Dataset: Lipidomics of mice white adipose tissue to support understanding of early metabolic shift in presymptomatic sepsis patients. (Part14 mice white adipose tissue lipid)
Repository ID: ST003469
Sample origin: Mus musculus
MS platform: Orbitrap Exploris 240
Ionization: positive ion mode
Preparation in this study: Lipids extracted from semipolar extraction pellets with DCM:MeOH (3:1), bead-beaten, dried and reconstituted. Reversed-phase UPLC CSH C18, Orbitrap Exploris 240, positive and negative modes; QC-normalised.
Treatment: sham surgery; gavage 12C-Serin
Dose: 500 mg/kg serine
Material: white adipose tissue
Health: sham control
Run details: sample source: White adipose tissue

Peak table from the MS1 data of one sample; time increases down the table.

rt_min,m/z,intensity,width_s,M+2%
2.03,581.188,1.0e6,4,-
2.03,267.000,6.9e5,5,-
2.03,598.185,6.4e5,4,-
2.03,300.061,5.8e5,5,-
2.04,536.165,6.8e5,4,-
2.04,227.448,5.0e5,3,-
2.04,301.059,4.0e5,5,-
2.04,229.001,3.5e5,5,-
2.05,429.088,5.0e5,6,-
2.07,518.369,1.7e6,4,-
2.07,574.432,1.6e6,4,-
2.07,546.400,1.2e6,3,-
2.07,496.421,4.0e5,3,-
2.08,222.112,2.2e5,7,-
2.10,321.242,2.3e5,3,-
2.10,270.316,2.3e5,3,-
2.10,350.892,1.3e5,5,-
2.11,523.097,3.1e5,5,-
2.11,597.116,2.8e5,4,-
2.11,282.905,2.2e5,5,-
2.11,541.124,1.5e5,3,-
2.12,614.143,4.1e5,7,-
2.12,422.399,2.3e5,3,-
2.12,616.143,1.6e5,5,-
2.12,568.157,1.4e5,3,-
2.13,452.395,3.4e5,5,-
2.13,480.157,1.5e5,12,-
2.14,484.385,1.4e5,49,-
2.15,282.279,1.6e5,5,-
2.16,728.624,5.2e5,2,-
2.16,741.640,4.1e5,2,-
2.16,727.598,3.3e5,7,-
2.16,514.154,1.5e5,8,-
2.16,242.121,1.4e5,49,-
2.17,483.226,7.4e5,7,-
2.17,567.177,1.9e5,9,-
2.18,499.189,4.5e5,7,-
2.18,669.548,3.6e5,5,-
2.18,401.247,2.8e5,6,-
2.18,760.584,2.3e5,5,-
